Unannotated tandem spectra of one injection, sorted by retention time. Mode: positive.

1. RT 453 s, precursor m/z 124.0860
[107.0620,7%], [124.0861,100%].

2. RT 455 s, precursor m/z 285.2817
[85.1011,20%], [97.0869,9%], [103.0727,16%], [107.0644,9%], [111.0793,9%], [121.1169,8%], [125.0928,11%], [177.1681,8%], [233.8992,8%], [285.2780,100%].

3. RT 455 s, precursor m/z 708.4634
[89.0571,3%], [177.1161,4%], [188.0982,8%], [232.1299,3%], [365.3041,3%], [367.3191,6%], [705.5342,4%], [705.9874,6%], [706.4996,3%], [708.4687,100%].

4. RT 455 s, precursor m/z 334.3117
[86.0619,1%], [95.0856,1%], [109.0982,1%], [110.0952,1%], [123.0789,1%], [147.0783,1%], [234.1103,1%], [292.9027,1%], [332.0356,1%], [334.3119,100%].

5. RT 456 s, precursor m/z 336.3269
[81.0323,1%], [98.0584,1%], [280.2630,1%], [334.3117,30%], [336.3272,100%].

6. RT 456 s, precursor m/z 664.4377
[85.1022,2%], [89.0583,2%], [99.1145,2%], [117.0851,2%], [133.0860,5%], [166.0905,3%], [413.2995,2%], [661.4401,4%], [662.4835,2%], [664.4398,100%].

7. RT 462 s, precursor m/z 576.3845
[85.1008,1%], [89.0574,7%], [133.0869,3%], [144.0763,4%], [166.0869,5%], [177.1113,2%], [210.1151,2%], [254.1393,2%], [573.4712,2%], [576.3857,100%].

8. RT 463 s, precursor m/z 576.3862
[85.1021,2%], [133.0803,1%], [144.0833,1%], [166.0903,2%], [177.1065,2%], [188.1020,3%], [194.0516,1%], [298.1814,1%], [375.3501,1%], [576.3867,100%].

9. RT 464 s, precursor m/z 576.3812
[115.0778,3%], [119.0832,3%], [133.0842,4%], [166.0891,4%], [167.1044,3%], [188.0994,6%], [359.2480,4%], [458.4092,3%], [559.2347,3%], [576.3865,100%].

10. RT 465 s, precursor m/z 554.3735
[89.0660,3%], [124.0778,2%], [133.0860,2%], [144.0777,4%], [182.0903,2%], [188.1015,3%], [199.1228,2%], [417.2471,3%], [433.4044,2%], [554.3754,100%].

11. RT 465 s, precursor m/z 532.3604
[133.0879,3%], [144.0791,2%], [164.1046,1%], [166.0903,2%], [167.0928,2%], [188.1013,4%], [281.2937,3%], [333.1866,2%], [468.4810,2%], [532.3594,100%].

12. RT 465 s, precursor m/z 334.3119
[81.0286,8%], [98.0601,7%], [124.1226,9%], [131.0870,9%], [152.1061,11%], [222.2298,7%], [240.2684,6%], [270.2356,8%], [334.3119,100%].

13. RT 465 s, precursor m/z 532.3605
[85.1018,1%], [89.0601,7%], [124.0817,1%], [133.0872,2%], [144.0786,1%], [166.0910,3%], [188.1073,2%], [221.1342,1%], [282.2804,1%], [532.3607,100%].

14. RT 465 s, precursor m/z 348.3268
[79.0532,5%], [83.0823,2%], [112.0767,15%], [140.1082,4%], [153.1043,4%], [164.1325,4%], [317.2211,8%], [348.3278,100%].

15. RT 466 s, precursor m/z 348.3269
[81.0693,10%], [83.0862,14%], [116.9736,11%], [135.1190,12%], [138.0776,8%], [139.0956,11%], [143.0656,9%], [166.1232,8%], [184.8885,9%], [348.3314,100%].

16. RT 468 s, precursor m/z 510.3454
[89.0580,4%], [133.0841,5%], [142.9386,4%], [166.0903,2%], [173.0827,1%], [188.1166,2%], [283.1779,2%], [296.1686,1%], [507.4637,2%], [510.3459,100%].

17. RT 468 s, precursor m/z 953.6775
[133.0883,2%], [176.1105,1%], [289.0603,2%], [365.7670,1%], [510.8528,2%], [514.3721,2%], [949.7264,4%], [950.7231,2%], [951.7220,1%], [953.6789,100%].

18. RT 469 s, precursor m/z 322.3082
[93.0577,9%], [150.1145,13%], [197.0905,11%], [228.9003,12%], [236.0941,13%], [251.2242,10%], [275.1934,9%], [305.3057,10%], [320.3027,16%], [322.3129,100%].

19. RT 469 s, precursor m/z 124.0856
[123.0835,9%], [123.9597,7%], [124.0346,18%], [124.0650,25%], [124.0867,100%].

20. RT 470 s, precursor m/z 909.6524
[103.0362,1%], [133.0832,2%], [424.1946,2%], [888.6639,1%], [901.7505,2%], [905.6937,4%], [905.8257,1%], [906.6960,2%], [906.8154,1%], [909.6507,100%].

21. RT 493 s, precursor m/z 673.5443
[245.1562,8%], [283.2672,6%], [309.2590,18%], [310.2634,6%], [337.2556,17%], [355.2643,100%], [356.2686,24%], [357.2819,19%], [373.2783,21%], [374.2776,9%].

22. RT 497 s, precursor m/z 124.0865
[124.0307,12%], [124.0842,100%].

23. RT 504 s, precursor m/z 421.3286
[85.0999,29%], [136.0430,8%], [149.0213,40%], [150.0331,6%], [152.9638,7%], [209.1257,9%], [333.2408,7%], [333.2716,42%], [419.3314,8%], [421.3298,100%].

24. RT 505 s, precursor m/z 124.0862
[83.0594,4%], [124.0859,100%].

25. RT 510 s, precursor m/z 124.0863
[123.0935,19%], [124.0282,4%], [124.0864,100%].

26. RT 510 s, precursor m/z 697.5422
[123.1189,3%], [197.1325,1%], [323.2571,14%], [324.2567,4%], [357.2769,3%], [358.2846,4%], [414.3019,3%], [415.3007,1%], [694.5261,3%], [697.5383,100%].

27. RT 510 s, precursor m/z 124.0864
[83.0579,4%], [124.0870,100%].

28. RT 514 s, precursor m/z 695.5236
[76.0371,3%], [321.2397,43%], [323.2577,2%], [339.2730,2%], [340.2753,2%], [341.2902,2%], [357.2802,6%], [414.3108,6%], [415.3245,2%], [695.5246,100%].

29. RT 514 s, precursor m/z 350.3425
[93.0610,3%], [95.0779,4%], [100.0698,4%], [123.0298,3%], [123.1241,3%], [148.1127,4%], [193.0868,4%], [293.1321,3%], [332.3337,8%], [350.3413,100%].

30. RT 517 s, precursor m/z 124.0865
[83.0551,7%], [124.0858,100%].

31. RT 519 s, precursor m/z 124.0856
[83.0576,8%], [124.0852,100%].

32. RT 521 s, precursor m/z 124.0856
[83.0567,7%], [124.0856,100%].

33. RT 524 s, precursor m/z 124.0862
[107.0623,8%], [124.0853,100%].

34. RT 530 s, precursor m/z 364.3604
[123.0395,8%], [126.0932,6%], [135.1080,6%], [193.0855,7%], [292.2997,4%], [336.3743,12%], [346.3605,6%], [362.1540,6%], [364.3580,100%].

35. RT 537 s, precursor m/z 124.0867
[83.0588,13%], [124.0867,100%].

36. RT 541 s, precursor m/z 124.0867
[123.0947,10%], [123.9617,2%], [124.0394,11%], [124.0871,100%].

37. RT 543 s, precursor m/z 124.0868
[107.0640,5%], [124.0873,100%].

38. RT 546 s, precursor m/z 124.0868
[83.0606,8%], [124.0870,100%].

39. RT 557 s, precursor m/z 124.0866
[83.0595,6%], [124.0863,100%].

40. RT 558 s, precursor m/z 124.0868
[83.0559,6%], [124.0866,100%].

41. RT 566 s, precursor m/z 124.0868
[80.0521,2%], [84.0413,4%], [107.0833,3%], [124.0881,100%].

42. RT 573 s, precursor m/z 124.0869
[123.0681,4%], [123.0915,7%], [124.0581,6%], [124.0870,100%].

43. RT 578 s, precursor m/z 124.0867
[123.0955,11%], [123.9805,4%], [124.0405,12%], [124.0870,100%].

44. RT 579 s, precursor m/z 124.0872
[83.0625,3%], [124.0866,100%].

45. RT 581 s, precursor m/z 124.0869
[83.0560,9%], [107.0586,5%], [110.9405,6%], [124.0881,100%].

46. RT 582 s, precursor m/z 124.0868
[83.0643,7%], [124.0885,100%].

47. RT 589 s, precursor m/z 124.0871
[107.0569,8%], [124.0872,100%].

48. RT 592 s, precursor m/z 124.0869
[107.0556,3%], [124.0873,100%].

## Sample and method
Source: Homo sapiens
Mass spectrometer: maXis
Extract: methanol-water (1:1)
Material: feces
Clinical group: liver cirrhosis
Method: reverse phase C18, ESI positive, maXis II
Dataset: twin study
